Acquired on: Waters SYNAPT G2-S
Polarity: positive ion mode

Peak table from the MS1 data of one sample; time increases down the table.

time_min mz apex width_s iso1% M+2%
23.41 210.183 7.7e2 37 - -
23.41 746.548 7.4e2 87 - -
23.41 813.612 7.2e2 99 - -
23.41 679.435 6.6e2 44 - -
23.41 750.514 6.5e2 29 - -
23.41 731.538 5.8e2 61 - -
23.41 760.559 5.5e2 25 - -
23.41 505.104 5.4e2 37 - -
23.41 389.395 5.3e2 53 - -
23.41 372.657 5.2e2 102 - -
23.41 250.188 4.9e2 32 - -
23.41 836.593 4.7e2 20 - -
23.41 376.215 4.0e2 49 - -
23.41 435.250 4.0e2 32 - -
23.49 829.673 1.4e3 49 - -
23.49 516.541 7.3e2 29 - -
23.49 815.610 6.7e2 29 - -
23.49 389.192 6.2e2 202 - -
23.49 470.577 5.6e2 29 - -
23.49 151.097 4.8e2 24 - -
23.49 402.407 4.1e2 29 - -
23.55 761.393 8.3e2 71 - -
23.55 776.576 7.5e2 58 - -
23.55 775.603 5.5e2 32 - -
23.55 427.387 5.2e2 49 - -
23.55 338.688 4.7e2 29 - -
23.55 244.787 4.6e2 29 - -
23.55 835.574 3.6e2 20 - -
23.61 734.533 8.2e2 165 - -
23.61 685.447 6.7e2 29 - -
23.61 290.208 5.6e2 41 - -
23.61 677.476 4.9e2 46 - -
23.61 207.185 4.6e2 17 - -
23.61 457.304 4.4e2 37 - -
23.69 841.675 1.3e3 124 - -
23.69 702.409 9.4e2 58 54 -
23.69 547.356 8.4e2 66 - -
23.69 773.598 7.8e2 36 - -
23.69 759.573 6.7e2 90 - -
23.69 331.150 6.7e2 41 - -
23.69 144.928 4.9e2 32 - -
23.69 761.558 4.5e2 34 - -
23.69 262.179 4.2e2 29 - -
23.75 814.617 9.7e2 25 - -
23.75 787.619 8.9e2 49 - -
23.75 489.324 7.1e2 17 - -
23.75 842.653 7.0e2 41 - -
23.75 813.597 6.1e2 53 - -
23.75 577.379 6.1e2 46 - -
23.75 179.035 6.0e2 214 - -
23.75 774.579 5.9e2 32 - -
23.75 225.160 5.0e2 83 - -
23.83 836.245 1.6e3 29 - -
23.83 787.586 9.5e2 46 - -
23.83 640.579 8.1e2 32 - -
23.83 629.307 8.0e2 37 - -
23.83 790.631 7.4e2 49 - -
23.83 708.134 7.3e2 41 - -
23.83 733.530 7.2e2 41 - -
23.83 359.237 6.1e2 32 - -
23.83 762.561 5.6e2 29 - -
23.83 600.468 5.0e2 37 - -
23.89 457.271 1.1e3 92 - -
23.89 437.206 9.3e2 78 - -
23.89 817.643 8.4e2 20 - -
23.89 347.313 8.0e2 421 - -
23.89 773.571 7.1e2 87 - -
23.89 748.546 7.0e2 20 - -
23.89 351.141 6.2e2 78 - -
23.89 325.188 5.7e2 41 - -
23.89 840.618 5.5e2 37 - -
23.89 687.450 5.3e2 37 - -
23.89 799.616 4.8e2 58 - -
23.89 699.400 4.6e2 32 - -
23.97 775.613 7.7e2 58 - -
23.97 403.359 7.3e2 41 - -
23.97 760.582 7.1e2 61 - -
23.97 182.173 6.9e2 100 - -
23.97 575.496 6.6e2 25 - -
23.97 315.178 6.5e2 37 - -
23.97 678.470 6.2e2 37 - -
23.97 709.126 6.1e2 95 - -
23.97 838.607 5.6e2 45 - -
23.97 705.484 5.5e2 37 - -
23.97 454.604 5.2e2 66 - -
23.97 287.124 5.1e2 41 - -
24.03 731.530 1.0e3 63 - -
24.03 365.276 8.3e2 71 - -
24.03 641.586 6.0e2 34 - -
24.03 193.170 5.7e2 54 - -
24.03 431.087 4.8e2 29 - -
24.03 146.165 3.8e2 41 - -
24.09 831.692 1.6e3 29 - -
24.09 649.431 7.0e2 54 - -
24.09 847.703 6.8e2 17 - -
24.09 723.465 6.1e2 49 - -
24.09 686.440 4.5e2 58 - -
24.09 689.482 4.3e2 58 - -
24.17 844.688 1.7e3 82 - -
24.17 789.643 1.0e3 49 - -
24.17 840.647 6.9e2 71 - -
24.17 102.969 5.0e2 49 - -
24.23 761.399 6.6e2 42 - -
24.23 452.607 5.4e2 49 - -
24.31 283.175 7.6e2 165 - -
24.31 693.176 5.3e2 58 - -
24.31 360.957 4.8e2 29 - -
24.31 501.152 4.8e2 32 - -
24.31 332.212 3.7e2 46 - -
24.37 629.312 1.1e3 129 - -
24.37 843.662 1.1e3 37 - -
24.37 761.590 6.9e2 45 - -
24.37 376.931 6.8e2 128 - -
24.37 318.278 6.8e2 132 - -
24.37 842.680 6.6e2 37 - -
24.45 787.594 8.6e2 49 - -
24.45 763.224 8.4e2 32 - -
24.45 561.370 8.1e2 46 - -
24.45 567.332 7.2e2 41 - -
24.45 571.273 6.6e2 20 - -
24.45 430.242 5.3e2 46 - -
24.45 363.310 4.6e2 41 - -
24.51 817.649 1.6e3 20 - -
24.51 803.626 8.2e2 41 - -
24.51 246.181 5.3e2 20 - -
24.57 804.639 8.4e2 71 - -
24.57 835.580 8.3e2 42 - -
24.57 761.560 6.0e2 29 - -
24.57 832.640 6.0e2 49 - -
24.57 383.248 5.7e2 42 - -
24.65 817.674 1.9e3 49 - -
24.65 331.149 5.2e2 37 - -
24.71 335.341 4.1e2 37 - -
